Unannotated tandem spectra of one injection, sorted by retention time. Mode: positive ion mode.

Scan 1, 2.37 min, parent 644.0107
{"msms": {"215.1367": 0.02, "602.0177": 0.10, "641.0026": 0.25, "641.3073": 0.02, "641.3483": 0.06, "641.4130": 0.02, "641.5049": 0.12, "642.0069": 0.02, "642.4996": 0.02, "644.0121": 1.00}}

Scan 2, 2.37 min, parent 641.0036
{"msms": {"84.0515": 0.11, "215.1334": 0.37, "444.4841": 0.11, "529.8265": 0.11, "538.0163": 0.11, "540.0099": 0.11, "602.0255": 0.71, "603.0150": 0.11, "622.0016": 0.11, "641.0064": 1.00}}

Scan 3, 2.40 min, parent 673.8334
{"msms": {"186.0710": 0.37, "204.0831": 1.00, "211.1539": 0.14, "215.1369": 0.42, "292.1211": 0.12, "366.1438": 0.27, "592.8113": 0.21, "593.3160": 0.22, "602.0197": 0.13, "641.0092": 0.28}}

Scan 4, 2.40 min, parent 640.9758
{"msms": {"167.9380": 0.32, "242.9550": 0.24, "309.9507": 0.27, "455.9790": 0.35, "459.2066": 0.26, "562.0101": 0.28, "582.0264": 0.34, "602.0171": 1.00, "603.0444": 0.26, "637.9783": 0.29}}

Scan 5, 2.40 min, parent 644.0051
{"msms": {"245.9327": 0.04, "502.1799": 0.04, "602.0166": 0.18, "603.6647": 0.04, "604.7987": 0.04, "622.0193": 0.07, "640.9205": 0.04, "641.0081": 0.26, "641.9913": 0.04, "644.0099": 1.00}}

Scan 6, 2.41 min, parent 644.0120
{"msms": {"204.0913": 0.03, "329.9571": 0.03, "562.0133": 0.04, "602.0228": 0.15, "603.0219": 0.04, "641.0035": 0.24, "641.3371": 0.04, "641.5057": 0.17, "641.9954": 0.04, "644.0109": 1.00}}

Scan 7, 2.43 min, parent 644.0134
{"msms": {"333.9823": 0.04, "439.8838": 0.05, "531.5134": 0.04, "541.9986": 0.08, "582.0143": 0.07, "602.0223": 0.27, "641.0050": 0.53, "641.5000": 0.05, "642.0114": 0.05, "644.0098": 1.00}}

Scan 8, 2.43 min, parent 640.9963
{"msms": {"204.0854": 0.35, "288.9323": 0.35, "368.6660": 0.28, "539.9956": 0.27, "562.0155": 0.34, "582.0463": 0.30, "602.0200": 1.00, "603.0228": 0.31, "637.9701": 0.36, "639.3476": 0.45}}

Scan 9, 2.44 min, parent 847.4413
{"msms": {"173.1266": 0.16, "245.1131": 0.28, "274.1351": 0.14, "302.1684": 0.10, "393.3668": 0.10, "436.2096": 0.11, "585.3226": 0.15, "622.0312": 0.11, "762.3155": 0.10, "847.4470": 1.00}}

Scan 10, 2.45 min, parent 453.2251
{"msms": {"187.1531": 0.10, "211.0646": 0.11, "243.0437": 0.11, "261.0776": 0.11, "322.1404": 0.10, "328.2092": 0.09, "408.0230": 0.13, "436.7260": 0.10, "438.1624": 0.12, "453.2224": 1.00}}

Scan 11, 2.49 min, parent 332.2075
{"msms": {"149.0566": 0.10, "153.0944": 0.11, "171.1033": 0.08, "173.1257": 0.24, "189.1100": 0.08, "190.1132": 0.06, "196.0633": 0.06, "201.1164": 0.11, "243.1089": 0.05, "332.2036": 1.00}}

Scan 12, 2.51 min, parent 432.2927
{"msms": {"116.0703": 0.08, "143.0807": 0.08, "173.0296": 0.10, "184.9725": 0.08, "228.1379": 0.08, "337.6940": 0.09, "352.8661": 0.09, "372.9849": 0.09, "386.1617": 0.09, "432.2983": 1.00}}

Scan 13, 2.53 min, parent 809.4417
{"msms": {"171.1116": 0.15, "199.1059": 0.23, "215.1356": 0.56, "229.1194": 0.14, "367.1989": 0.18, "383.2322": 0.29, "582.3386": 0.09, "595.3062": 0.16, "644.0063": 0.09, "809.4405": 1.00}}

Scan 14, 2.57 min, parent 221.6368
{"msms": {"107.0496": 1.00, "107.0894": 0.05, "109.0569": 0.05, "121.0620": 0.07, "129.0964": 0.05, "135.0405": 0.05, "149.0621": 0.07, "199.0642": 0.06, "206.1164": 0.61, "207.0521": 0.06}}

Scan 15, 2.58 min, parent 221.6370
{"msms": {"90.9729": 0.04, "107.0488": 1.00, "108.0524": 0.06, "119.0469": 0.05, "143.0013": 0.04, "187.0850": 0.06, "199.9462": 0.05, "206.1153": 0.57, "207.1242": 0.06, "220.1328": 0.09}}

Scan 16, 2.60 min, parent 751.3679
{"msms": {"126.0532": 0.27, "138.0546": 0.60, "144.0627": 0.14, "168.0468": 0.18, "168.0625": 0.23, "199.1053": 0.22, "204.0834": 0.71, "366.1387": 1.00, "545.2921": 0.41, "670.8368": 0.15}}

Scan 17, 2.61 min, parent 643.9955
{"msms": {"186.0729": 0.10, "455.9890": 0.18, "562.0059": 0.20, "602.0306": 0.36, "603.0277": 0.12, "639.9716": 0.12, "640.9302": 0.11, "641.0055": 1.00, "641.2706": 0.10, "641.5070": 0.18}}

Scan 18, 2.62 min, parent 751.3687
{"msms": {"126.0528": 0.16, "138.0520": 0.30, "168.0656": 0.28, "186.0743": 0.15, "204.0846": 0.50, "366.1394": 1.00, "367.1354": 0.20, "368.1407": 0.18, "545.2941": 0.29, "546.3058": 0.14}}

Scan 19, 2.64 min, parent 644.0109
{"msms": {"518.0014": 0.05, "520.0002": 0.05, "521.9980": 0.04, "538.0271": 0.06, "542.0043": 0.04, "569.2400": 0.05, "583.0114": 0.05, "602.0213": 0.32, "641.0001": 0.35, "644.0137": 1.00}}

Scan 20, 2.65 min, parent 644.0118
{"msms": {"228.9081": 0.04, "373.9604": 0.03, "523.6171": 0.04, "544.0699": 0.03, "582.0112": 0.08, "602.0226": 0.25, "637.9950": 0.05, "641.0052": 0.39, "641.5059": 0.17, "644.0128": 1.00}}

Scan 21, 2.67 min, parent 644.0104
{"msms": {"498.0027": 0.03, "540.0192": 0.03, "570.2291": 0.03, "577.9467": 0.03, "582.6097": 0.03, "602.0212": 0.17, "626.2883": 0.03, "641.0068": 0.26, "641.5020": 0.13, "644.0125": 1.00}}

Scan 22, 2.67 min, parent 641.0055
{"msms": {"96.0486": 0.08, "353.9502": 0.10, "366.1517": 0.09, "395.9698": 0.10, "479.9946": 0.08, "518.0157": 0.12, "562.0173": 0.08, "602.0164": 0.43, "637.9760": 0.10, "641.0029": 1.00}}

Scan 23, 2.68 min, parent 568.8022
{"msms": {"126.0551": 0.23, "138.0541": 0.21, "144.0631": 0.25, "186.0731": 0.31, "204.0853": 1.00, "205.0886": 0.11, "234.1042": 0.10, "294.1711": 0.12, "366.1412": 0.09, "545.2925": 0.26}}

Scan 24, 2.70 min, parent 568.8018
{"msms": {"126.0541": 0.48, "138.0514": 0.18, "171.1150": 0.23, "181.0957": 0.23, "186.0766": 0.32, "204.0854": 1.00, "294.1767": 0.16, "310.0193": 0.16, "526.2338": 0.16, "545.2872": 0.33}}

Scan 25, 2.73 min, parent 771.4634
{"msms": {"86.0991": 0.16, "181.0963": 0.13, "199.1051": 0.19, "215.1402": 0.12, "312.1909": 0.19, "426.2266": 0.19, "545.2872": 0.29, "546.3040": 0.15, "622.0126": 0.23, "771.4659": 1.00}}

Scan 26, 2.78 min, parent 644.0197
{"msms": {"125.9863": 0.04, "560.1508": 0.04, "582.0242": 0.04, "602.0211": 0.16, "603.0278": 0.08, "622.0246": 0.06, "641.0024": 0.25, "641.5090": 0.11, "642.0269": 0.04, "644.0103": 1.00}}

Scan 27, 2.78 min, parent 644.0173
{"msms": {"196.1463": 0.02, "349.0007": 0.02, "365.1816": 0.02, "555.2267": 0.02, "602.0184": 0.12, "641.0011": 0.16, "641.5074": 0.02, "641.9960": 0.02, "642.3793": 0.04, "644.0114": 1.00}}

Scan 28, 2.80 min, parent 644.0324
{"msms": {"199.1106": 0.11, "215.1337": 0.12, "245.9400": 0.12, "264.9459": 0.13, "582.0076": 0.27, "602.0201": 0.67, "604.0236": 0.16, "641.0084": 1.00, "641.5068": 0.35, "642.3860": 0.16}}

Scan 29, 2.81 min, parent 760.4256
{"msms": {"140.0657": 0.13, "197.1268": 0.18, "217.1191": 0.26, "316.1884": 0.16, "346.1780": 0.13, "445.2439": 0.12, "512.3156": 0.21, "544.3210": 0.29, "545.3251": 0.18, "760.4289": 1.00}}

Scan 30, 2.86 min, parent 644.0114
{"msms": {"247.9280": 0.04, "333.9409": 0.03, "536.6951": 0.03, "562.0126": 0.03, "586.0667": 0.03, "602.0155": 0.13, "622.0370": 0.04, "641.0093": 0.36, "641.5038": 0.05, "644.0099": 1.00}}

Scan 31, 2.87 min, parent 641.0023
{"msms": {"299.9698": 0.09, "308.9841": 0.09, "364.8274": 0.13, "398.9353": 0.08, "491.1590": 0.09, "582.0076": 0.10, "602.0267": 1.00, "604.0235": 0.09, "637.9789": 0.11, "641.0021": 0.75}}

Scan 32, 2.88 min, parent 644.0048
{"msms": {"318.9249": 0.03, "372.2492": 0.03, "562.0036": 0.03, "593.8107": 0.03, "602.0276": 0.19, "603.0259": 0.05, "637.9669": 0.04, "641.0020": 0.18, "641.5162": 0.06, "644.0115": 1.00}}

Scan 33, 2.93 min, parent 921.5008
{"msms": {"186.0719": 0.37, "204.0851": 0.41, "330.1994": 0.51, "366.1485": 0.40, "368.1434": 0.40, "500.5363": 0.35, "610.4042": 0.37, "613.5461": 0.35, "622.0367": 0.38, "921.5032": 1.00}}

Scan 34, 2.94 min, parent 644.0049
{"msms": {"288.7000": 0.03, "356.9384": 0.04, "539.9997": 0.03, "602.0187": 0.14, "603.0267": 0.06, "640.7398": 0.03, "641.0021": 0.32, "641.1976": 0.04, "641.5071": 0.06, "644.0115": 1.00}}

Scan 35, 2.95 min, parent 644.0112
{"msms": {"269.9409": 0.05, "513.1324": 0.05, "582.0146": 0.06, "602.0243": 0.33, "603.0257": 0.08, "617.9664": 0.05, "637.9833": 0.05, "641.0043": 0.27, "641.5053": 0.10, "644.0101": 1.00}}

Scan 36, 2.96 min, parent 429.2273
{"msms": {"124.0165": 0.10, "259.1179": 0.13, "287.1124": 1.00, "311.1378": 0.10, "358.9533": 0.10, "365.0987": 0.10, "395.8990": 0.13, "412.1909": 0.19, "426.7611": 0.13, "429.2258": 0.32}}

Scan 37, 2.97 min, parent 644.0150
{"msms": {"125.9918": 0.07, "164.0689": 0.04, "289.9423": 0.05, "498.0073": 0.04, "602.0270": 0.26, "603.0207": 0.04, "641.0089": 0.35, "641.5079": 0.08, "642.0021": 0.04, "644.0112": 1.00}}

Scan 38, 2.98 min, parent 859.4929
{"msms": {"197.1232": 0.21, "204.0899": 0.12, "217.1142": 0.20, "219.1519": 0.13, "268.1986": 0.16, "296.1998": 0.13, "366.1402": 0.15, "395.2635": 0.13, "644.3899": 0.12, "859.4948": 1.00}}

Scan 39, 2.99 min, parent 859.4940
{"msms": {"169.1322": 0.14, "197.1233": 0.26, "217.1166": 0.12, "297.2016": 0.14, "348.1861": 0.11, "544.3148": 0.11, "643.3870": 0.33, "644.0182": 0.13, "644.3853": 0.12, "859.4960": 1.00}}

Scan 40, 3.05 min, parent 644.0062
{"msms": {"517.9972": 0.09, "521.9996": 0.07, "542.0017": 0.07, "602.0244": 0.31, "603.0264": 0.09, "617.9730": 0.07, "640.9274": 0.09, "641.0037": 0.55, "641.5054": 0.12, "644.0110": 1.00}}

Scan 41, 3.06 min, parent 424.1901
{"msms": {"116.0723": 0.11, "124.0792": 0.09, "180.1001": 0.65, "268.0185": 0.09, "290.1202": 0.10, "303.1670": 1.00, "304.1628": 0.10, "305.1814": 0.10, "331.2115": 0.14, "412.1691": 0.09}}

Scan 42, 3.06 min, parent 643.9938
{"msms": {"243.9813": 0.17, "324.2044": 0.17, "337.1084": 0.19, "435.9738": 0.16, "473.1960": 0.19, "562.0004": 0.15, "582.0145": 0.15, "602.0238": 0.70, "603.0345": 0.29, "641.0042": 1.00}}

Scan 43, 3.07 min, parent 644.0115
{"msms": {"250.9780": 0.03, "286.8149": 0.04, "549.6639": 0.03, "582.0178": 0.04, "601.9524": 0.03, "602.0245": 0.13, "641.0032": 0.29, "641.4982": 0.04, "641.9848": 0.04, "644.0096": 1.00}}

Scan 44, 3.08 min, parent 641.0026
{"msms": {"337.1634": 0.11, "492.7803": 0.10, "542.0054": 0.18, "582.0236": 0.13, "582.0588": 0.09, "602.0165": 0.70, "605.1027": 0.10, "618.9496": 0.09, "622.0318": 0.12, "641.0016": 1.00}}

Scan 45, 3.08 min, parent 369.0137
{"msms": {"205.0732": 0.60, "214.9147": 0.64, "245.9371": 1.00, "247.9621": 0.64, "254.9145": 0.62, "271.9260": 0.62, "312.0616": 0.60, "348.0369": 0.96, "358.0061": 0.98, "359.2532": 0.71}}

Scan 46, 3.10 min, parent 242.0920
{"msms": {"107.0549": 0.08, "123.0409": 0.07, "134.0136": 0.08, "137.0620": 0.19, "171.0727": 0.08, "174.0413": 0.08, "179.0000": 0.19, "204.0649": 0.10, "226.0127": 0.08, "242.0927": 1.00}}

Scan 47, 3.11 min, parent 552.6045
{"msms": {"180.1003": 0.27, "196.1036": 0.11, "229.1166": 0.10, "242.0931": 1.00, "243.0934": 0.09, "251.0942": 0.16, "303.1687": 0.11, "414.0397": 0.10, "417.0574": 0.10, "483.1772": 0.14}}

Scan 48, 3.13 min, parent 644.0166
{"msms": {"91.0402": 0.04, "582.0266": 0.06, "601.9819": 0.04, "602.0231": 0.14, "622.0268": 0.09, "641.0071": 0.09, "641.4949": 0.07, "642.0051": 0.04, "642.3019": 0.04, "644.0121": 1.00}}

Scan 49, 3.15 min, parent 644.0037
{"msms": {"278.0928": 0.04, "540.0103": 0.04, "561.7232": 0.04, "561.9871": 0.04, "582.0088": 0.06, "602.0233": 0.23, "641.0099": 0.26, "641.5190": 0.05, "641.9590": 0.04, "644.0132": 1.00}}

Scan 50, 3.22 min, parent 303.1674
{"msms": {"81.0577": 0.10, "124.0748": 0.28, "136.1052": 0.05, "138.0901": 0.09, "180.0995": 1.00, "181.1045": 0.09, "183.1089": 0.06, "285.2542": 0.06, "301.1425": 0.06, "303.1700": 0.25}}

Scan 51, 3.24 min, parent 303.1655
{"msms": {"107.0708": 0.08, "124.0754": 0.33, "138.0912": 0.10, "180.0981": 1.00, "181.1043": 0.18, "234.0091": 0.09, "258.1098": 0.12, "281.0515": 0.10, "283.0600": 0.10, "301.1479": 0.10}}

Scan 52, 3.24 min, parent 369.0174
{"msms": {"121.0829": 0.35, "246.9172": 1.00, "247.9303": 0.52, "268.9082": 0.39, "282.1143": 0.35, "337.9664": 0.32, "338.3320": 0.35, "338.9430": 0.34, "348.0208": 0.32, "348.9873": 0.50}}

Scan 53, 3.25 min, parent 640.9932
{"msms": {"116.0705": 0.12, "126.0011": 0.13, "281.0812": 0.13, "342.0563": 0.13, "371.9619": 0.14, "524.3682": 0.15, "582.0255": 0.12, "602.0266": 0.62, "603.0138": 0.18, "641.0023": 1.00}}

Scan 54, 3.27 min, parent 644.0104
{"msms": {"185.1032": 0.02, "455.9826": 0.02, "496.6573": 0.02, "602.0227": 0.10, "640.6390": 0.02, "641.0038": 0.28, "641.5009": 0.10, "641.9942": 0.02, "642.2855": 0.02, "644.0109": 1.00}}

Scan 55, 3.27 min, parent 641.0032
{"msms": {"344.1707": 0.22, "359.6534": 0.22, "518.0056": 0.29, "538.0086": 0.22, "561.2328": 0.20, "582.0161": 0.49, "602.0264": 0.78, "622.0374": 0.41, "637.9771": 0.20, "640.9993": 1.00}}

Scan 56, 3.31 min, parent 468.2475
{"msms": {"156.0730": 0.26, "211.1168": 0.25, "212.1331": 0.20, "271.1385": 0.20, "285.1600": 0.64, "344.1690": 0.97, "345.1868": 0.25, "371.2027": 0.17, "466.2426": 0.17, "468.2463": 1.00}}

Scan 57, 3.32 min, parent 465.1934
{"msms": {"212.1329": 0.11, "230.0995": 0.12, "270.0308": 0.13, "270.1309": 0.12, "285.1565": 0.15, "343.1705": 0.11, "344.1689": 1.00, "345.1766": 0.17, "405.4926": 0.12, "465.1980": 0.14}}

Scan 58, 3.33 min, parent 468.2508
{"msms": {"158.0961": 0.09, "226.1436": 0.09, "271.1392": 0.23, "285.1561": 0.21, "286.1664": 0.12, "343.1543": 0.10, "344.1706": 0.86, "345.1723": 0.19, "466.2343": 0.18, "468.2467": 1.00}}

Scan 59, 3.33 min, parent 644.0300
{"msms": {"162.1210": 0.29, "245.9377": 0.38, "373.9614": 0.27, "377.0286": 0.25, "496.5278": 0.25, "582.0176": 0.44, "602.0205": 0.68, "603.0399": 0.34, "641.0034": 1.00, "641.5097": 0.33}}

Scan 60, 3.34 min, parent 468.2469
{"msms": {"166.0863": 0.16, "211.1227": 0.19, "270.1308": 0.15, "285.1576": 0.27, "343.1671": 0.17, "344.1677": 0.74, "345.1819": 0.23, "466.1850": 0.12, "466.2203": 0.16, "468.2494": 1.00}}

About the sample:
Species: Homo sapiens
MS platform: impact
Time: day 0
Method: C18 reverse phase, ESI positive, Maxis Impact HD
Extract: ethanol-water (9:1)
Material: feces
Clinical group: healthy
Project: Malawi Legume Study
